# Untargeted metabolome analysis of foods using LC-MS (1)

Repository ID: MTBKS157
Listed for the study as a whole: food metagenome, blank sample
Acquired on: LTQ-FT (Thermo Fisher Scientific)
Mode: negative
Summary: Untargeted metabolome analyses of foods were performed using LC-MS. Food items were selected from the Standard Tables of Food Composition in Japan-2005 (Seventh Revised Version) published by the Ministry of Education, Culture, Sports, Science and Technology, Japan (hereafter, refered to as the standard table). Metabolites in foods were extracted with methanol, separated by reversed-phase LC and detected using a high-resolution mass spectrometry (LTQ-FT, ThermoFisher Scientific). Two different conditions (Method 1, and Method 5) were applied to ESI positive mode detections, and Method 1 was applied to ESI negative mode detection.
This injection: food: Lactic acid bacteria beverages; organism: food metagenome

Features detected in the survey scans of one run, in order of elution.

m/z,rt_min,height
683.114,10.15,4.4e4
469.203,10.19,1.8e5
626.252,10.32,7.1e4
688.833,10.60,8.8e4
604.872,10.60,6.7e4
400.909,10.60,6.6e4
536.884,10.60,6.2e4
756.820,10.60,6.2e4
316.948,10.60,5.7e4
672.859,10.60,3.3e4
384.935,10.60,3.2e4
824.808,10.60,3.0e4
704.806,10.63,1.5e5
620.845,10.63,1.4e5
552.858,10.63,1.3e5
772.794,10.63,1.2e5
484.871,10.63,1.1e5
856.756,10.63,9.8e4
468.897,10.63,8.6e4
840.782,10.63,6.2e4
248.961,10.63,4.4e4
908.770,10.63,3.7e4
636.819,10.67,1.9e5
568.832,10.67,1.8e5
788.768,10.67,1.5e5
940.717,10.67,1.0e5
332.922,10.67,8.2e4
924.744,10.67,5.8e4
992.731,10.67,3.4e4
720.780,10.71,1.9e5
804.742,10.71,1.7e5
736.754,10.71,1.5e5
872.729,10.71,1.3e5
416.883,10.71,9.1e4
348.896,10.71,7.6e4
1024.678,10.71,6.2e4
264.934,10.71,5.6e4
1008.705,10.71,5.5e4
652.793,10.75,1.8e5
584.806,10.75,1.5e5
668.767,10.75,1.2e5
888.703,10.75,1.1e5
500.845,10.75,1.1e5
956.691,10.75,1.0e5
1040.653,10.75,5.5e4
906.676,10.75,3.4e4
820.716,10.78,1.3e5
432.857,10.78,7.1e4
972.666,10.78,6.4e4
670.765,10.78,3.8e4
1056.627,10.78,3.7e4
990.638,10.78,3.3e4
820.169,10.82,3.3e4
424.930,10.82,3.0e4
1359.432,10.86,7.8e4
1313.427,10.86,5.4e4
1265.368,10.90,8.7e4
613.790,10.90,5.2e4
1380.968,10.90,3.1e4
1333.354,10.94,3.0e4
904.678,10.98,6.0e4
988.640,10.98,5.6e4
1349.328,10.98,4.7e4
815.118,10.98,3.6e4
941.060,10.98,3.2e4
891.092,10.98,3.1e4
684.740,11.02,1.4e5
600.780,11.02,1.3e5
768.702,11.02,1.2e5
752.728,11.02,1.1e5
516.818,11.02,9.0e4
836.689,11.02,8.8e4
920.652,11.02,7.3e4
770.699,11.02,6.8e4
854.662,11.02,6.5e4
686.738,11.02,5.2e4
280.908,11.02,5.1e4
1020.587,11.02,5.0e4
1004.613,11.02,4.4e4
922.650,11.02,4.0e4
1072.601,11.02,3.6e4
450.829,11.02,3.5e4
1006.612,11.02,3.3e4
1088.575,11.02,3.0e4
616.754,11.05,1.6e5
700.714,11.05,1.4e5
532.792,11.05,1.2e5
784.676,11.05,1.2e5
448.831,11.05,1.1e5
852.664,11.05,1.1e5
364.870,11.05,8.0e4
868.638,11.05,7.9e4
464.805,11.05,7.4e4
936.626,11.05,7.1e4
702.713,11.05,6.6e4
618.752,11.05,6.5e4
380.844,11.05,6.5e4
548.767,11.05,6.4e4
870.637,11.05,5.7e4
786.674,11.05,5.6e4
716.688,11.05,5.2e4
952.600,11.05,5.1e4
296.882,11.05,4.8e4
1022.585,11.05,4.8e4
938.624,11.05,4.4e4
534.791,11.05,4.2e4
800.650,11.05,4.2e4
1106.547,11.05,3.8e4
954.598,11.05,3.6e4
1036.561,11.05,3.5e4
613.799,11.09,5.5e4
1271.239,11.09,4.6e4
789.160,11.09,4.5e4
1381.003,11.09,3.5e4
1119.288,11.13,3.9e5
957.235,11.13,2.7e5
989.322,11.13,2.2e5
1281.342,11.13,1.7e5
1203.250,11.13,1.7e5
1041.196,11.13,1.0e5
1025.222,11.13,6.4e4
1365.304,11.13,6.1e4
1287.211,11.13,5.9e4
1125.158,11.13,5.5e4
1187.276,11.13,5.0e4
1073.281,11.13,4.9e4
1109.184,11.13,3.8e4
552.418,11.13,3.5e4
911.231,11.13,3.3e4
1035.326,11.17,9.9e5
873.273,11.17,9.6e5
1197.380,11.17,5.7e5
795.181,11.17,2.8e5
827.267,11.17,1.9e5
1151.375,11.17,1.2e5
779.207,11.17,1.2e5
1103.314,11.17,1.0e5
941.261,11.17,9.1e4
863.172,11.17,4.3e4
1360.436,11.17,4.0e4
633.129,11.17,3.4e4
749.175,11.17,3.1e4
711.219,11.21,1.7e6
665.214,11.21,4.4e5
847.154,11.21,1.1e5
538.154,11.21,5.5e4
1204.379,11.21,5.5e4
587.183,11.21,4.0e4
1128.322,11.21,3.6e4
685.100,11.21,2.9e4
925.245,11.24,8.8e5
1087.298,11.24,7.9e5
1249.354,11.24,3.3e5
880.271,11.24,2.1e5
899.126,11.24,1.4e5
966.272,11.24,1.2e5
1042.325,11.24,6.4e4
1061.179,11.24,5.7e4
673.160,11.24,4.0e4
376.102,11.24,4.0e4
763.190,11.26,4.1e6
861.169,11.26,5.1e5
632.204,11.26,3.3e5
421.066,11.26,2.9e5
730.182,11.26,1.6e5
1023.223,11.26,1.4e5
300.049,11.26,1.3e5
837.229,11.26,6.3e4
575.019,11.26,6.2e4
737.072,11.26,5.7e4
1429.418,11.26,5.6e4
1185.277,11.26,5.4e4
959.146,11.26,5.3e4
978.250,11.26,5.2e4
619.150,11.26,4.3e4
552.426,11.26,4.2e4
563.837,11.26,4.1e4
1079.191,11.26,3.6e4
259.023,11.26,3.2e4
613.828,11.26,3.2e4
556.165,11.29,2.1e5
1267.365,11.29,1.7e5
718.218,11.29,1.4e5
804.219,11.29,1.1e5
654.142,11.29,7.9e4
843.104,11.29,7.3e4
797.093,11.29,7.0e4
752.119,11.29,6.5e4
1203.287,11.29,5.5e4
398.026,11.29,5.5e4
677.026,11.29,4.8e4
561.199,11.29,4.6e4
816.194,11.29,3.7e4
394.591,11.29,3.7e4
673.226,11.29,3.5e4
481.137,11.29,3.5e4
1381.022,11.29,3.3e4
613.695,11.29,3.2e4
846.078,11.29,3.1e4
699.115,11.31,6.3e5
1105.310,11.31,5.8e5
635.040,11.31,3.0e5
642.165,11.31,2.8e5
974.322,11.31,2.3e5
341.109,11.31,1.7e5
1041.234,11.31,1.2e5
964.835,11.31,7.4e4
675.176,11.31,7.1e4
613.816,11.31,7.1e4
962.255,11.31,7.0e4
519.214,11.31,6.7e4
517.720,11.31,6.0e4
562.076,11.31,5.8e4
1120.627,11.31,5.6e4
457.097,11.31,5.6e4
967.428,11.31,5.6e4
1124.127,11.31,5.4e4
612.650,11.31,5.3e4
516.977,11.31,5.2e4
292.923,11.31,5.0e4
1195.844,11.31,4.9e4
959.690,11.31,4.8e4
552.436,11.31,4.2e4
560.326,11.31,4.2e4
996.260,11.31,4.0e4
740.143,11.31,3.9e4
611.100,11.31,3.8e4
610.572,11.31,3.8e4
424.944,11.31,3.8e4
424.951,11.31,3.8e4
333.059,11.31,3.7e4
1136.376,11.31,3.6e4
675.755,11.31,3.5e4
839.173,11.31,3.3e4
847.073,11.31,3.2e4
1367.406,11.31,3.1e4
1104.835,11.31,3.0e4
749.213,11.31,2.9e4
601.138,11.35,4.5e6
537.062,11.35,2.6e6
943.255,11.35,1.3e6
879.180,11.35,3.9e5
1285.375,11.35,1.2e5
1285.877,11.35,8.2e4
1253.337,11.35,7.7e4
1053.340,11.35,7.6e4
194.947,11.35,7.4e4
562.955,11.35,6.6e4
750.210,11.35,5.7e4
614.743,11.35,5.5e4
245.043,11.35,4.6e4
1033.288,11.35,4.6e4
1343.369,11.35,4.4e4
747.095,11.35,4.4e4
1127.649,11.35,4.1e4
1114.314,11.35,4.0e4
1122.374,11.35,3.9e4
1125.885,11.35,3.8e4
518.466,11.35,3.7e4
1172.813,11.35,3.5e4
781.201,11.38,6.3e6
549.168,11.38,5.3e5
439.078,11.38,2.0e5
984.301,11.38,1.4e5
513.123,11.38,9.5e4
1204.349,11.38,9.5e4
1375.409,11.38,9.5e4
1375.910,11.38,7.8e4
1326.419,11.38,7.7e4
613.805,11.38,6.5e4
690.532,11.38,6.3e4
1065.327,11.38,5.4e4
1236.386,11.38,5.1e4
789.171,11.38,5.1e4
511.107,11.38,5.0e4
748.649,11.38,4.0e4
1007.332,11.38,3.9e4
1123.321,11.42,3.8e5
891.285,11.42,2.8e5
587.160,11.42,1.8e5
503.162,11.42,1.7e5
1155.360,11.42,1.5e5
1294.382,11.42,1.1e5
845.279,11.42,9.8e4
1245.393,11.45,2.2e5
377.085,11.45,1.4e5
903.273,11.45,6.8e4
1416.452,11.45,5.9e4
527.103,11.45,3.1e4
439.085,11.48,1.2e7
729.230,11.48,2.8e6
1074.333,11.48,3.3e5
474.147,11.48,1.2e5
690.511,11.48,4.3e4
789.154,11.48,3.7e4
440.081,11.48,2.9e4
387.114,11.52,1.9e6
683.225,11.52,9.2e5
341.109,11.52,4.1e5
1246.396,11.55,1.3e5
1246.898,11.55,6.4e4
424.936,11.55,3.0e4
394.585,11.55,3.0e4
179.056,11.55,3.0e4
986.336,11.58,7.8e4
690.501,11.58,5.1e4
789.140,11.58,3.5e4
539.139,11.61,3.2e5
644.218,11.61,6.5e4
488.163,11.64,1.9e5
1038.307,11.64,1.2e5
881.255,11.64,1.1e5
696.189,11.64,9.8e4
215.033,11.64,9.8e4
277.033,11.67,1.3e5
976.307,11.67,1.3e5
634.189,11.67,1.1e5
619.150,11.67,7.0e4
457.097,11.69,5.1e4
789.171,11.69,3.0e4
690.529,11.72,4.1e4
395.096,11.75,8.3e4
215.033,11.82,3.2e5
377.085,11.86,8.9e6
557.150,11.86,9.8e4
381.087,11.86,4.6e4
341.109,11.92,1.6e6
613.788,12.03,3.7e4
613.796,12.09,4.1e4
341.109,12.19,2.5e6
1025.344,12.19,1.5e5
380.086,12.26,2.7e5
719.183,12.26,9.7e4
1071.351,12.26,9.5e4
690.535,12.26,5.1e4
613.814,12.26,4.7e4
1403.441,12.26,4.6e4
789.183,12.26,3.4e4
521.173,12.29,2.7e5
379.090,12.29,9.6e4
1026.348,12.29,6.0e4
308.099,12.29,5.7e4
389.119,12.29,4.8e4
179.056,12.32,6.7e4
613.806,12.32,5.1e4
1416.955,12.32,4.4e4
789.174,12.32,4.2e4
552.427,12.32,3.4e4
143.843,12.32,3.1e4
719.202,12.35,1.1e7
1061.321,12.35,9.3e5
650.216,12.35,3.3e5
421.036,12.35,5.5e4
690.514,12.35,5.3e4
377.079,12.35,4.8e4
992.334,12.35,4.5e4
789.156,12.35,3.4e4
1404.445,12.35,3.4e4
719.164,12.37,3.1e4
685.231,12.41,8.1e4
179.056,12.41,7.5e4
721.181,12.41,6.9e4
720.187,12.41,5.6e4
719.227,12.41,3.5e4
763.152,12.41,3.5e4
599.196,12.41,3.0e4
1123.322,12.44,2.2e5
1075.335,12.44,1.2e5
539.139,12.44,1.1e5
732.209,12.44,7.3e4
423.033,12.44,6.5e4
881.257,12.44,6.2e4
744.198,12.44,5.8e4
1246.397,12.44,5.7e4
1075.837,12.44,4.7e4
377.092,12.44,4.3e4
402.081,12.44,2.9e4
377.085,12.47,6.6e6
729.230,12.47,4.0e6
439.086,12.47,1.0e6
342.112,12.47,2.2e5
732.239,12.47,4.4e4
781.201,12.50,1.4e6
1074.332,12.50,2.5e5
903.270,12.50,1.1e5
613.790,12.50,5.3e4
613.777,12.50,4.2e4
1416.453,12.50,3.4e4
552.412,12.50,3.2e4
701.192,12.53,5.0e4
359.075,12.53,4.1e4
803.164,12.53,3.2e4
683.225,12.57,1.8e6
731.236,12.57,2.2e5
1245.393,12.57,1.1e5
690.492,12.57,3.9e4
341.103,12.57,3.6e4
556.200,12.57,3.6e4
1161.277,12.57,3.3e4
387.114,12.61,2.7e6
